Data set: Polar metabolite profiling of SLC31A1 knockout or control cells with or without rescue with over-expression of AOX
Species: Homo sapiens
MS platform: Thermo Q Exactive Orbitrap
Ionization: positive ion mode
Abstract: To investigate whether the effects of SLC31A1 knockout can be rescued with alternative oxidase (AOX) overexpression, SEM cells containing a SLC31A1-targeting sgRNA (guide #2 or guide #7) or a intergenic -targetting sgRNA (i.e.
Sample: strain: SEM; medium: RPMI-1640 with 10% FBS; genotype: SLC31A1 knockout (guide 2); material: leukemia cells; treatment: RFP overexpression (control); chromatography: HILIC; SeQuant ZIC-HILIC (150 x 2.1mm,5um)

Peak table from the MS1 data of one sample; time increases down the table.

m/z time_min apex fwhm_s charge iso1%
539.117 12.19 5.5e4 18 - -
554.132 12.19 4.2e4 64 - -
501.028 12.19 3.6e4 11 - -
407.042 12.22 3.5e5 17 1 15
351.150 12.22 7.1e4 12 - -
423.016 12.22 5.5e4 14 - -
136.039 12.22 3.4e4 51 - -
289.066 12.22 3.0e4 8 - -
249.108 12.27 2.4e5 6 - -
189.160 12.27 2.1e5 17 - -
231.097 12.27 2.0e5 6 - -
247.093 12.27 1.3e5 6 - -
201.087 12.27 7.0e4 20 - -
171.076 12.27 5.9e4 35 - -
256.093 12.27 4.4e4 17 - -
284.196 12.27 4.2e4 120 - -
200.103 12.27 3.8e4 86 - -
549.109 12.27 3.4e4 115 - -
186.076 12.27 3.4e4 48 - -
429.023 12.27 3.4e4 15 - -
531.097 12.27 3.3e4 57 - -
167.074 12.27 3.3e4 25 - -
161.092 12.27 3.3e4 43 - -
177.160 12.27 3.1e4 125 - -
830.421 12.29 4.9e4 8 - -
433.059 12.29 4.6e4 46 - -
601.123 12.32 6.1e4 37 - -
630.147 12.32 4.2e4 38 - -
595.112 12.32 3.4e4 23 - -
397.087 12.34 8.5e4 28 1 31
405.064 12.34 4.5e4 52 - -
191.139 12.34 4.4e4 55 - -
552.120 12.34 4.3e4 17 - -
327.032 12.34 3.2e4 35 - -
308.090 12.34 3.2e4 55 - -
249.108 12.37 2.0e5 6 - -
247.093 12.37 1.0e5 6 - -
280.113 12.37 7.6e4 18 - -
450.087 12.37 4.7e4 63 - -
424.101 12.40 2.1e5 12 1 13
510.120 12.40 8.5e4 14 - -
214.180 12.40 3.3e4 288 - -
453.086 12.42 8.1e4 31 - -
607.110 12.42 3.3e4 22 - -
589.099 12.42 3.1e4 52 - -
100.112 12.45 8.9e4 443 - -
511.091 12.45 3.9e4 28 - -
116.071 12.47 3.3e5 26 - -
249.108 12.47 2.7e5 6 - -
231.097 12.47 1.9e5 6 - -
247.093 12.47 1.7e5 6 - -
475.068 12.47 8.9e4 45 1 29
115.087 12.47 6.2e4 23 - -
348.069 12.47 5.8e4 40 - -
993.100 12.47 3.2e4 25 - -
369.248 12.50 1.2e5 22 1 15
830.755 12.50 4.6e4 6 - -
423.076 12.50 3.6e4 57 - -
617.944 12.50 3.5e4 12 - -
339.054 12.52 2.8e5 14 1 12
584.139 12.52 6.5e4 43 - -
377.011 12.52 4.3e4 15 - -
445.058 12.52 4.3e4 60 - -
384.112 12.52 4.0e4 15 - -
341.002 12.52 3.7e4 18 - -
406.096 12.55 1.2e5 20 1 16
446.093 12.55 3.9e4 17 - -
345.043 12.55 3.7e4 15 - -
429.063 12.55 3.4e4 46 - -
363.055 12.58 1.6e5 17 1 13
380.081 12.58 8.5e4 17 - -
456.097 12.58 5.4e4 26 - -
411.052 12.58 4.4e4 18 - -
171.186 12.58 3.1e4 201 - -
401.010 12.60 3.1e4 15 - -
385.037 12.63 1.0e5 17 - -
408.112 12.63 7.2e4 17 - -
377.031 12.63 5.1e4 20 - -
405.026 12.63 3.9e4 17 - -
551.125 12.65 6.1e4 15 - -
396.075 12.65 5.4e4 18 - -
535.093 12.65 3.2e4 90 - -
386.995 12.68 9.2e4 17 - -
598.067 12.68 5.9e4 14 - -
503.064 12.68 5.8e4 40 - -
405.008 12.68 5.2e4 14 - -
331.029 12.70 1.4e5 15 - -
394.096 12.70 4.8e4 22 - -
393.003 12.73 1.1e5 19 - -
348.055 12.75 3.3e4 35 - -
185.165 12.75 3.2e4 75 - -
347.071 12.78 1.5e5 15 - -
618.069 12.78 3.8e4 23 - -
534.131 12.81 9.1e4 32 - -
442.084 12.81 5.7e4 17 - -
186.196 12.81 4.0e4 202 - -
600.139 12.81 3.6e4 100 - -
161.128 12.83 3.1e5 23 1 8
144.102 12.83 1.3e5 23 - -
498.109 12.83 6.5e4 72 - -
520.104 12.86 9.5e4 25 - -
539.086 12.86 3.5e4 39 - -
368.081 12.86 3.5e4 32 - -
561.099 12.88 3.4e4 40 - -
313.150 12.91 8.8e4 57 - -
556.140 12.91 4.9e4 28 - -
172.982 12.93 9.5e4 22 - -
190.993 12.93 3.2e4 19 - -
455.080 12.96 5.0e4 14 - -
533.114 12.96 3.7e4 43 - -
373.036 12.96 3.0e4 49 - -
356.081 12.99 1.5e5 17 - -
339.054 12.99 1.3e5 29 - -
391.047 13.06 5.0e4 15 - -
988.699 13.09 4.9e4 17 - -
457.058 13.09 3.6e4 65 - -
234.982 13.12 1.1e5 22 - -
988.879 13.14 4.2e4 15 - -
988.759 13.17 4.8e4 9 - -
988.584 13.17 4.3e4 15 - -
709.643 13.17 3.2e4 11 - -
338.071 13.19 1.3e5 19 - -
343.026 13.19 9.8e4 19 - -
988.640 13.19 5.5e4 19 - -
988.346 13.19 3.4e4 14 - -
102.068 13.22 6.5e4 51 - -
411.052 13.22 3.3e4 17 - -
514.103 13.22 3.3e4 85 - -
406.096 13.24 5.6e4 17 - -
567.116 13.27 3.5e4 22 - -
988.936 13.30 4.9e4 17 - -
84.044 13.32 1.2e5 65 - -
347.071 13.32 8.9e4 14 1 25
388.021 13.32 4.6e4 17 - -
489.086 13.32 4.0e4 15 - -
422.035 13.32 3.4e4 17 - -
276.071 13.35 2.3e5 11 - -
366.039 13.35 2.2e5 15 1 13
194.045 13.35 2.0e5 12 1 14
212.055 13.35 1.7e5 11 - -
258.060 13.35 1.0e5 12 - -
380.128 13.35 5.6e4 9 - -
441.134 13.35 4.9e4 11 - -
382.013 13.35 4.8e4 12 - -
654.128 13.35 4.7e4 14 - -
339.102 13.35 4.3e4 12 - -
240.050 13.35 4.3e4 14 - -
425.139 13.35 3.9e4 9 - -
176.034 13.35 3.7e4 12 - -
660.170 13.35 3.4e4 6 - -
320.108 13.35 3.3e4 11 - -
681.095 13.35 3.3e4 6 - -
362.029 13.35 3.3e4 12 - -
198.149 13.35 3.1e4 358 - -
286.055 13.37 1.4e5 12 - -
407.053 13.37 4.0e4 12 - -
322.096 13.37 3.8e4 12 - -
166.050 13.37 3.6e4 19 - -
210.196 13.37 3.2e4 114 - -
687.104 13.37 3.2e4 11 - -
385.071 13.40 6.1e4 15 1 32
266.113 13.42 4.0e4 53 - -
101.084 13.42 3.4e4 45 - -
147.076 13.45 2.2e5 33 - -
456.097 13.45 7.0e4 20 - -
481.081 13.45 6.3e4 26 - -
443.042 13.50 3.3e4 17 - -
246.181 13.53 1.4e5 20 - -
84.081 13.53 3.5e4 29 - -
137.116 13.55 4.5e4 20 - -
249.108 13.58 3.0e5 6 - -
231.097 13.58 1.4e5 6 - -
219.097 13.58 5.8e4 6 - -
204.106 13.58 5.6e4 53 - -
201.087 13.58 4.5e4 8 - -
143.082 13.58 4.4e4 157 - -
221.003 13.58 3.7e4 26 - -
147.113 13.61 4.3e5 23 1 7
90.094 13.63 4.2e4 19 - -
154.124 13.66 9.8e4 22 - -
779.603 13.66 4.9e4 22 - -
136.100 13.66 4.7e4 20 - -
349.039 13.68 8.4e4 20 - -
199.091 13.68 4.3e4 26 - -
386.995 13.68 3.8e4 20 - -
366.065 13.71 3.0e5 19 1 15
371.020 13.71 1.5e5 19 - -
184.181 13.71 1.2e5 279 - -
393.003 13.71 5.6e4 19 - -
412.070 13.73 5.0e4 17 - -
714.638 13.79 4.9e4 28 - -
714.470 13.86 5.1e4 20 3 98
401.031 13.86 4.3e4 23 - -
281.029 13.89 3.7e4 29 - -
396.075 13.89 3.2e4 23 - -
70.065 13.92 9.5e4 8 - -
779.694 13.92 5.3e4 20 - -
714.554 13.92 3.6e4 20 3 108
175.109 13.94 1.7e5 26 - -
343.026 13.94 7.3e4 14 - -
